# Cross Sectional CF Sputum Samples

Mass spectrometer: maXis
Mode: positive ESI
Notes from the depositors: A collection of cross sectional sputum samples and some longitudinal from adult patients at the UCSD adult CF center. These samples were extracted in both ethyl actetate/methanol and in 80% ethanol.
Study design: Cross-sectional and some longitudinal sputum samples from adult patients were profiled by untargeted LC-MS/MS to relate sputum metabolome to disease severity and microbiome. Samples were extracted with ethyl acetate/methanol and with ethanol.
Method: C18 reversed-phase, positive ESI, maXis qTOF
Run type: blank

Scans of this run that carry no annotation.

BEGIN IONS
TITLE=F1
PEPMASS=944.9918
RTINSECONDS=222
152.0358 52
280.2204 64
317.7899 63
326.0831 49
347.2224 43
365.1251 62
385.1379 43
401.1526 43
442.1750 62
444.8000 51
478.9434 58
512.8353 45
547.7367 46
579.0748 64
600.9822 41
636.1065 40
696.9387 40
716.8110 40
797.0325 52
851.6522 45
942.0540 39
944.9955 100
END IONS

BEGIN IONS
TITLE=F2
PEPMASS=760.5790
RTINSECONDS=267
143.0497 10
184.0491 100
185.0613 10
242.9941 11
261.9124 14
271.9684 11
369.2313 13
375.1684 13
392.8893 10
403.8723 9
413.9504 10
421.7200 9
445.2776 13
478.7341 12
500.2269 10
524.3107 10
525.1440 10
532.0822 11
541.4686 12
670.6462 12
700.9376 12
760.5846 18
END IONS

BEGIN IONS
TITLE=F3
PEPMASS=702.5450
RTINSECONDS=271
120.0490 13
129.0371 17
136.0506 15
162.0309 11
174.0631 13
184.0093 13
184.0502 100
185.0585 11
185.1086 14
237.0895 10
284.0707 14
315.0809 12
339.2788 23
388.0617 10
420.2723 12
427.3401 14
510.9192 11
518.1838 12
518.9172 10
520.5079 12
544.7259 14
561.5452 13
END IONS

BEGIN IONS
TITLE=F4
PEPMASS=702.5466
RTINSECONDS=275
80.9044 14
86.0572 17
124.0780 12
126.0147 14
133.9483 15
135.0898 12
173.0547 11
177.0082 12
184.0490 100
185.0563 13
212.1268 13
243.0129 13
279.2485 12
339.2741 14
371.0331 12
431.0138 13
476.8747 12
482.1857 15
498.7701 12
507.0040 12
608.9717 12
627.9453 15
END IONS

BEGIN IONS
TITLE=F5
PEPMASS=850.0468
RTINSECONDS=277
80.9135 14
104.0733 13
107.9325 14
119.0163 14
136.0483 44
140.8773 14
153.0794 15
184.0511 62
186.1054 17
212.0978 19
273.0516 13
339.9444 14
341.8641 13
371.1516 16
382.2405 14
425.2548 13
484.4406 13
557.3297 14
574.8152 14
665.0211 15
807.9994 100
809.0167 19
END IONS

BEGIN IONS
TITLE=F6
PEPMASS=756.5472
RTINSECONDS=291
86.0548 6
87.0675 6
104.0877 7
124.9701 7
129.0688 13
146.9583 12
184.0498 100
195.0778 6
211.1002 7
242.1429 8
245.1375 6
317.9885 6
332.0517 7
337.2487 6
343.1964 7
518.2656 6
520.5037 6
522.9467 6
547.2532 6
638.4373 6
698.5406 7
756.5490 13
END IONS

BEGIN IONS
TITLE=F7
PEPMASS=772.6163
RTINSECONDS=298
82.9059 9
109.0677 10
112.9562 9
146.0740 8
162.9303 8
184.0521 100
185.0464 9
186.0612 12
194.9766 8
215.0440 9
239.2249 8
291.2798 8
395.3088 8
413.1825 7
459.2373 9
490.0575 7
589.5115 8
635.0137 8
640.4808 8
642.1320 7
674.7766 8
714.3327 7
END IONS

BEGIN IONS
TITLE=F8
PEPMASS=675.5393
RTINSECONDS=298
69.0577 7
129.0732 8
165.0617 8
166.0339 7
184.0486 100
185.0545 8
186.0512 8
215.9838 10
242.1396 11
278.0911 8
321.1120 7
324.9603 12
365.1147 8
395.0993 7
410.9347 7
411.0234 8
428.0102 7
467.7328 8
483.0284 7
509.0739 8
543.3394 10
634.0122 7
END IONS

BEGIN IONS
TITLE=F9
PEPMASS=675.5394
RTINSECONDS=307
47.0064 11
84.0415 7
120.9089 8
136.0440 8
145.0662 9
151.0591 8
165.8187 8
171.1219 9
182.1825 8
184.0513 100
185.0582 8
281.1763 9
304.8988 8
337.0922 13
368.1779 8
409.7025 9
414.9745 11
468.8814 11
470.1694 8
491.2553 11
500.7297 10
605.8848 7
END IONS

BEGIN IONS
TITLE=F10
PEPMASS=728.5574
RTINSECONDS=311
109.0759 10
123.0903 15
146.9533 18
151.1152 10
178.8912 13
184.0489 100
200.8428 13
205.1000 10
253.0600 13
272.9004 11
339.2758 21
340.2774 12
354.0755 11
377.2506 14
409.2718 12
521.4922 11
563.5888 11
585.5149 12
589.5579 12
665.4721 11
669.4478 13
724.5506 12
END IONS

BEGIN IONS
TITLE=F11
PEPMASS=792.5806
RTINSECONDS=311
86.0571 10
104.0753 10
117.0586 10
147.0030 9
156.1575 9
163.9854 10
175.1073 18
184.0496 100
185.0531 10
201.0908 8
203.0749 9
339.2836 10
352.2672 10
476.8092 9
590.5543 11
604.5263 12
605.5396 17
606.5468 12
611.5428 10
716.3527 9
726.8513 9
733.5391 9
END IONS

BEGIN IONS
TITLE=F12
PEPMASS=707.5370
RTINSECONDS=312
86.0590 9
104.0693 9
125.1033 9
149.1078 12
167.1527 8
175.0060 9
176.0439 10
177.0266 7
184.0490 100
185.0520 21
186.0429 8
186.0646 8
266.2813 9
293.1045 9
335.0831 8
375.0529 8
399.8155 9
521.0428 8
544.8508 10
550.8112 9
660.6092 8
707.5396 14
END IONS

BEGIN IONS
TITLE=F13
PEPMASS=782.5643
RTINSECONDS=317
86.0566 10
103.0050 6
146.9539 8
147.0874 6
166.0441 5
184.0494 100
185.0545 6
204.1616 5
312.7595 5
317.3150 6
337.0886 6
379.2691 6
519.3790 5
597.4781 5
627.5316 5
693.9973 5
722.4633 5
723.5011 11
725.5598 6
769.1352 6
780.5953 6
782.5639 14
END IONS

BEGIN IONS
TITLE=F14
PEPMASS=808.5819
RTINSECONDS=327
87.0620 9
105.0781 12
109.0346 8
146.9552 8
149.0765 10
184.0496 100
199.0803 8
234.9913 8
339.2781 9
467.2433 10
477.9436 8
513.7365 9
550.4716 9
603.5143 9
623.5040 9
625.5195 8
627.5217 15
697.5062 12
725.5447 8
748.5217 12
750.4980 8
808.5921 11
END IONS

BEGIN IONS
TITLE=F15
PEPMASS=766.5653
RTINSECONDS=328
104.0694 7
139.0824 7
146.9518 15
149.1056 6
168.0135 7
177.1114 8
178.2112 7
184.0495 100
185.0540 10
186.0530 12
239.2219 8
265.1368 7
265.2415 7
313.2662 6
314.2592 6
340.2856 7
424.3495 9
458.2412 6
562.5280 6
577.5146 11
578.5217 9
746.5023 7
END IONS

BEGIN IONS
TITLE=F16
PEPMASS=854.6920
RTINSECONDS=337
129.0755 8
162.1119 8
184.0504 100
185.0530 12
274.0810 6
279.1333 6
340.9314 6
531.4272 6
540.7248 7
540.8496 6
575.4958 6
615.4399 6
617.8688 7
720.2269 7
746.4987 7
757.5820 7
792.5829 7
795.6013 13
796.5020 10
833.4763 6
851.6752 7
854.6914 12
END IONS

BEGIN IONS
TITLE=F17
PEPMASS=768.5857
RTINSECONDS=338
126.8397 6
133.0729 6
146.9549 8
168.8563 7
184.0501 100
185.0524 5
224.0015 6
243.1089 7
339.2667 8
340.2854 6
347.1778 5
390.3067 5
404.8640 6
578.5180 8
579.5206 6
610.9304 6
633.7870 6
707.4905 7
710.5114 6
756.5530 6
766.5657 18
768.5887 19
END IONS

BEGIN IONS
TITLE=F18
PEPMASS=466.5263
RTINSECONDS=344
95.0492 11
180.7896 7
215.1605 9
218.0603 14
235.0000 10
242.2715 9
289.1967 15
294.3050 11
295.3142 7
297.1380 7
299.2527 7
331.1354 8
346.0377 12
372.3243 12
378.2939 5
411.1602 9
450.1697 10
466.5246 100
END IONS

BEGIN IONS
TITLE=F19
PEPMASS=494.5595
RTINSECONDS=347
124.9677 11
134.9720 7
184.0551 8
230.1158 10
235.1465 7
272.0702 8
301.1301 7
305.1801 6
322.3315 7
322.9565 8
327.9272 7
339.2337 8
355.9223 13
379.1878 14
393.3034 6
417.3226 6
434.9061 5
449.1708 6
454.0546 5
467.1052 7
492.5471 12
494.5576 100
END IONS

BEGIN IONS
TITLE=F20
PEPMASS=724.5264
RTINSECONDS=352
107.0473 17
137.1078 17
146.9523 24
163.9828 19
184.0484 100
185.0506 17
337.2605 15
339.2731 50
361.2607 20
363.2769 16
390.2649 17
417.2206 26
446.3038 14
514.4474 19
540.4697 20
541.4713 22
542.4946 25
664.4565 14
666.4860 14
667.4840 18
668.4840 16
724.5247 18
END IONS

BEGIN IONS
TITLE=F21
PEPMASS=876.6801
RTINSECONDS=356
79.0352 8
103.0878 7
124.9693 9
126.1040 7
174.0265 8
184.0498 100
185.0553 13
204.0679 8
217.1718 10
241.1847 10
242.2728 8
337.0879 7
522.3011 8
603.5557 9
604.5333 7
697.4678 8
698.4825 8
756.5503 17
757.3882 7
782.5297 7
825.6663 8
876.6830 12
END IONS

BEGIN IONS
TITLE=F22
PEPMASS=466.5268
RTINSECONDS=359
76.9975 6
89.9506 7
98.9506 8
150.8783 6
182.0404 5
184.0498 6
239.1297 7
243.2733 5
255.2153 6
278.1078 6
294.3015 42
295.3028 10
312.3092 11
313.3224 5
359.0159 6
362.3724 6
375.8891 6
411.1686 6
413.0089 5
425.1730 7
444.3556 7
466.5261 100
END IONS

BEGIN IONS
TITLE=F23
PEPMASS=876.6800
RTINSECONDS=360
109.0739 7
135.0829 8
136.0437 7
146.9564 8
184.0500 100
202.0140 9
281.2697 8
295.1334 9
300.2822 10
545.4593 8
601.5209 9
602.5004 8
697.4670 7
725.0308 8
754.5350 7
756.5593 14
757.5535 8
816.5066 8
817.5949 11
818.6102 13
874.6671 12
876.6799 15
END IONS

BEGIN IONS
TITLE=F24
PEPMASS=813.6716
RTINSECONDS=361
184.0503 100
185.0511 8
186.0512 6
207.9803 7
338.2678 4
339.2768 10
366.1293 10
547.2342 4
627.5341 11
628.5359 11
629.5416 6
751.5105 5
754.5353 4
756.5479 18
757.5580 6
760.5776 5
782.5667 4
809.5852 5
810.5951 30
811.5941 13
811.6422 7
813.6729 12
END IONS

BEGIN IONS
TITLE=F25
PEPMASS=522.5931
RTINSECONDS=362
83.0472 6
106.0096 5
184.0441 5
193.0227 5
239.0682 4
262.2345 7
263.0883 5
270.3069 11
293.1558 5
324.2762 6
337.0934 5
352.2745 5
368.3688 6
376.2823 5
380.1951 4
406.7704 5
495.9991 5
504.3753 6
506.4893 5
520.4898 5
520.5760 13
522.5903 100
END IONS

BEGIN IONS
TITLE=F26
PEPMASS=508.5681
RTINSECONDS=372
103.0434 40
167.9456 39
177.0718 62
228.2079 40
233.0993 43
256.2519 83
256.2805 40
283.2906 34
284.2802 100
306.9541 38
330.8862 51
337.3144 37
378.2170 40
394.4242 42
403.3417 48
452.2648 39
462.4940 39
464.4969 60
492.5431 85
493.3420 52
505.5549 39
506.5388 50
END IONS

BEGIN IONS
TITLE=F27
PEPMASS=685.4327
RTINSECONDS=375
109.0305 11
131.0417 8
173.8851 7
184.0486 34
185.0521 10
195.9704 9
240.0840 11
283.2507 10
290.1718 9
303.1972 9
305.2327 9
317.2801 8
322.2357 7
326.2666 7
360.3208 11
399.2441 9
466.5605 9
496.3229 8
497.2490 9
552.3207 10
606.4193 9
685.4330 100
END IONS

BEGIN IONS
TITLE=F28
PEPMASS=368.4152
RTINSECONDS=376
92.8692 5
95.0475 9
105.0333 12
109.0658 13
119.0533 15
133.0708 10
138.0948 7
162.1146 11
188.0964 9
217.1750 9
255.1045 12
259.2300 16
323.2429 8
324.3100 12
356.3206 6
368.4148 100
END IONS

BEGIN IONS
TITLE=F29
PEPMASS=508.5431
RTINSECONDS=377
125.0434 61
131.0939 40
195.9924 50
209.0944 33
224.2129 50
227.0889 65
228.0366 28
256.2444 100
284.2786 45
310.0373 39
354.3639 26
359.2796 40
370.3326 43
393.2523 34
412.9119 27
434.3094 43
438.2084 35
442.8399 40
466.4912 35
492.5252 25
506.3506 41
506.5833 26
END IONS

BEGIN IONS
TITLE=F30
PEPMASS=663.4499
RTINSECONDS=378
124.9655 16
181.0893 12
184.0491 100
185.0545 15
226.1551 17
264.2537 22
293.1966 15
297.2581 14
378.2942 12
413.2674 15
416.2472 14
439.2285 16
495.1449 12
495.2588 53
495.3130 17
551.3253 44
551.4229 12
552.3221 26
607.3867 30
607.4420 14
609.3859 18
660.7374 14
END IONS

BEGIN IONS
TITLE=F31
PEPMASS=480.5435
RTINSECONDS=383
107.0482 6
184.0445 8
186.0866 5
194.0656 7
228.9986 6
241.0336 5
242.2636 5
243.2983 6
254.2699 6
256.0706 6
256.2473 16
256.2815 7
270.2601 5
283.3343 6
323.3893 6
337.0881 6
367.1910 5
460.5168 7
464.5143 5
478.0859 7
478.8611 6
480.5432 100
END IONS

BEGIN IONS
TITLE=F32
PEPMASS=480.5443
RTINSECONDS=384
89.0307 8
122.0773 7
137.0150 6
161.0758 8
199.0748 6
226.2451 6
256.2444 13
256.2808 11
257.2524 6
261.0931 7
268.2832 8
280.2840 6
284.2772 6
337.0932 8
345.0369 6
373.2271 6
385.3217 6
401.0774 6
402.1292 6
465.5004 7
478.4829 7
480.5409 100
END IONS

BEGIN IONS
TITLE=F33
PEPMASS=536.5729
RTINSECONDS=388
109.0678 8
111.0894 7
138.0293 11
169.0244 9
195.0723 8
212.0807 12
256.2361 8
256.2870 8
262.2411 10
264.2561 7
270.3050 8
273.2392 12
281.2822 8
282.2661 28
284.2712 16
289.2478 7
299.0435 8
311.2709 10
492.5653 8
518.5555 8
534.3875 9
536.5728 100
END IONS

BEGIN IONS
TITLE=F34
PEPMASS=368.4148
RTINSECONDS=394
85.0639 11
93.0340 16
95.0493 10
105.0352 17
114.0579 13
123.0855 13
132.0565 14
158.0417 10
159.0883 11
161.1066 12
162.0639 12
187.8564 8
213.0944 11
218.1869 8
249.2323 8
287.2563 8
303.2316 11
324.3131 21
340.3408 12
349.3188 9
350.3339 8
368.4157 100
END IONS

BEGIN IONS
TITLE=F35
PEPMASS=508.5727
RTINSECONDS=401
85.0646 5
164.7939 5
255.2666 5
256.2435 11
256.2809 5
257.0421 6
260.0374 5
263.1855 5
270.3058 7
282.2613 5
319.0320 5
363.1492 5
369.6564 4
381.8411 5
452.4726 6
463.1574 5
464.5275 4
488.2295 4
505.2740 4
506.5610 5
507.0272 5
508.5755 100
END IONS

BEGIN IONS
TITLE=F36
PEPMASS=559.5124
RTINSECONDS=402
95.0495 12
100.0756 8
109.0679 13
117.0657 12
124.0539 11
155.0740 13
162.0818 9
171.0755 10
172.0965 13
224.0407 11
232.0325 7
265.2441 6
270.1297 14
278.2310 6
315.1592 8
337.1433 9
356.0657 8
356.3020 10
412.1980 9
460.3126 6
557.5470 8
559.5118 100
END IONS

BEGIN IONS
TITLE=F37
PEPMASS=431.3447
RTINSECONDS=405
83.0491 14
123.0459 17
137.0320 33
151.0480 56
161.0342 24
165.0284 33
165.0659 28
167.0461 100
168.0504 18
173.0680 15
175.0489 24
175.0922 20
179.0448 14
181.0586 14
189.0684 20
189.1030 17
193.0600 22
203.0857 14
207.0816 25
217.1088 15
221.0947 18
231.1248 12
END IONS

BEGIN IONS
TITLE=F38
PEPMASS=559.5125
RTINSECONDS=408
113.0217 5
117.1020 8
133.0591 10
147.0899 5
213.1357 5
216.9052 6
235.2227 5
241.0827 5
282.2665 6
296.3197 5
329.1921 5
379.2730 6
395.4432 7
451.0942 5
453.2628 5
502.4082 5
518.5232 5
534.5478 6
556.5627 5
557.3956 5
557.5223 6
559.5107 100
END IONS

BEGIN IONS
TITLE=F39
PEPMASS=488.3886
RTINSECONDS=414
90.9360 7
101.0287 9
109.0682 13
127.0800 43
128.0837 8
142.9121 7
147.0515 6
201.1260 18
224.2250 5
235.1071 4
242.2296 5
327.2407 100
327.2833 8
328.2440 17
329.1167 5
379.2192 8
404.1847 5
438.7916 5
485.3649 6
486.3002 5
486.3828 9
486.4951 10
END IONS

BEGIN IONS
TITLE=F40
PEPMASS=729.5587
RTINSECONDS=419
109.0657 5
117.0591 5
135.0891 5
146.9549 5
184.0509 100
337.2622 13
338.2657 8
339.2784 31
340.2787 6
365.2858 4
390.2685 4
543.4852 4
587.5341 9
588.5393 5
591.4783 4
667.4274 4
669.4661 4
685.4330 4
686.4311 10
726.5018 5
727.5063 5
727.5521 4
END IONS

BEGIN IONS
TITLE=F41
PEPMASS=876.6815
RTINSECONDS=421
86.9935 15
104.0716 15
146.9555 27
184.0494 100
185.0956 15
199.1536 14
213.0925 34
283.9878 14
306.9652 14
601.5149 18
691.5884 15
698.5348 14
808.5900 38
809.6019 16
810.5966 26
811.5232 15
811.6168 17
813.5763 15
817.6132 28
818.6077 15
874.6493 15
876.6774 55
END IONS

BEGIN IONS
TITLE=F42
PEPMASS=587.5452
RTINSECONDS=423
86.0592 12
105.0762 8
130.1239 12
198.1616 10
199.1564 11
243.1747 7
258.2517 9
268.2672 11
283.1440 7
283.2477 12
345.2072 10
354.3909 9
363.1608 8
443.2510 12
447.3958 11
463.1577 7
480.6602 11
521.4348 9
565.1538 8
584.4800 8
585.4705 13
587.5481 100
END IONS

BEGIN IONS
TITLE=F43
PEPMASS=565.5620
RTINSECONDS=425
62.0030 13
85.0622 12
180.8650 14
202.1134 13
214.1272 14
235.0374 12
264.2557 12
281.2802 21
282.2629 100
282.3250 16
283.2628 27
284.2758 21
299.2932 33
309.3115 12
310.2989 95
327.3230 20
438.2844 15
520.5721 12
521.5957 17
546.3663 12
551.0182 12
563.5132 12
END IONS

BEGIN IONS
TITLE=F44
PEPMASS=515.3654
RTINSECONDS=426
109.0679 5
111.0853 5
157.9994 3
160.0932 3
201.1111 4
234.9610 3
271.1697 3
287.1461 23
287.1798 9
288.1542 7
347.2229 6
355.2707 5
367.9193 4
415.2670 4
427.8835 4
449.5173 4
452.4768 3
472.8034 5
513.2864 3
513.3472 3
513.4080 3
515.3651 100
END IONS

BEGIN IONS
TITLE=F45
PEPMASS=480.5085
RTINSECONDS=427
88.0367 1
96.0564 1
128.0769 1
165.0314 1
172.0886 1
185.0657 1
228.2120 6
229.2101 1
242.2630 4
254.9110 1
256.2458 8
256.2865 2
257.2507 2
270.2965 2
271.3008 2
284.2798 2
288.1199 2
340.3485 1
356.4259 1
382.3853 2
478.5210 2
480.5086 100
END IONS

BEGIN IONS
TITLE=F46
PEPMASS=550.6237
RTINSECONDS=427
107.0134 5
229.9083 5
243.2769 6
251.0309 7
270.2955 7
296.2451 5
296.3169 8
307.0957 16
363.1600 27
363.2025 5
364.1611 12
419.2237 21
419.2630 5
441.2047 12
475.3098 5
494.5590 6
497.2751 26
497.3779 5
498.2745 7
513.5208 5
534.5496 5
550.6242 100
END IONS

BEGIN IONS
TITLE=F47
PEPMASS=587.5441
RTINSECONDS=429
89.0419 16
104.0714 13
105.0740 12
121.0140 12
175.0904 12
219.1777 10
255.2536 10
280.2871 13
288.1736 13
295.1609 10
300.3099 12
307.2956 11
334.1998 10
335.1418 12
342.1072 13
401.2285 10
420.2440 10
531.3770 12
566.8176 11
585.3300 14
585.4528 21
587.5427 100
END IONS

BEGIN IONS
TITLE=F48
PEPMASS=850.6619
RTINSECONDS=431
184.0508 100
185.0567 9
185.1033 9
188.0986 9
188.1208 9
189.0877 17
189.9962 7
190.0798 6
200.1027 6
369.0981 7
551.3252 7
577.5320 8
643.5992 6
723.4773 7
780.5529 9
782.5587 8
783.5720 7
788.5670 7
789.5669 6
791.5711 6
848.6627 18
850.6555 10
END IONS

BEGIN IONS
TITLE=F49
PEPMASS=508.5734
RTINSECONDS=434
130.0912 2
131.0418 2
133.0755 2
207.0780 5
256.2469 5
256.2940 3
257.2504 2
264.2552 5
270.2319 4
270.2999 5
271.3016 3
282.2614 3
285.2858 3
287.1623 2
330.9373 2
336.9243 2
422.8527 2
463.8380 3
464.5106 3
492.5345 7
506.5191 3
508.5744 100
END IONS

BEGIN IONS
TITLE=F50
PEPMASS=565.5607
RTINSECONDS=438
45.9417 15
133.0547 13
182.1452 19
226.9334 14
270.9437 16
282.2647 100
283.2632 18
299.2899 32
308.2724 13
309.3172 23
310.2951 61
311.2986 65
327.3311 25
328.3298 15
371.1522 14
400.3730 14
487.3730 14
508.5366 16
510.9378 13
520.5814 17
521.4841 14
522.5151 13
END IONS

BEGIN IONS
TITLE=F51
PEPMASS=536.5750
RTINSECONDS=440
167.0332 6
262.2331 12
264.2512 20
265.2553 10
266.2587 6
270.3012 15
279.1602 6
281.0302 8
282.2636 45
283.0067 7
283.2701 12
284.2807 20
284.3148 9
299.0433 14
300.0519 8
326.3206 6
349.1445 6
359.0138 9
368.3808 6
401.2448 7
534.5915 7
536.5772 100
END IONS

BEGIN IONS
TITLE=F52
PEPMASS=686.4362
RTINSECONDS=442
109.0678 2
149.0159 2
153.0772 2
184.0525 6
184.1093 2
311.2850 2
359.0205 4
373.1195 2
410.3269 2
459.8260 2
496.2686 2
497.2670 2
498.2698 3
553.3241 4
554.3322 2
609.4009 2
610.3926 3
666.1349 2
666.4622 3
667.4629 2
683.3768 3
686.4362 100
END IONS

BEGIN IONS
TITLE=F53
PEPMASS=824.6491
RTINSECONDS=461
81.0315 6
84.8695 5
104.0714 6
107.0358 5
169.0166 5
184.0499 100
185.0527 12
199.1055 6
216.0307 5
226.0864 5
266.0505 6
274.1765 5
276.0759 6
283.0063 6
293.9666 5
366.1353 6
421.2634 5
682.7321 5
689.8094 6
712.2201 5
789.6362 6
824.6399 9
END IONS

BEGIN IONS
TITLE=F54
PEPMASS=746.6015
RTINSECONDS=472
82.9095 11
115.0092 11
124.9678 15
148.8071 9
175.0115 9
184.0505 100
185.0682 10
340.1060 12
367.2099 13
407.8940 13
420.2277 13
458.7777 10
470.2818 10
482.3430 9
482.7230 9
532.7847 12
559.4112 9
570.3632 9
603.5388 9
628.8973 10
731.6783 8
744.5864 13
END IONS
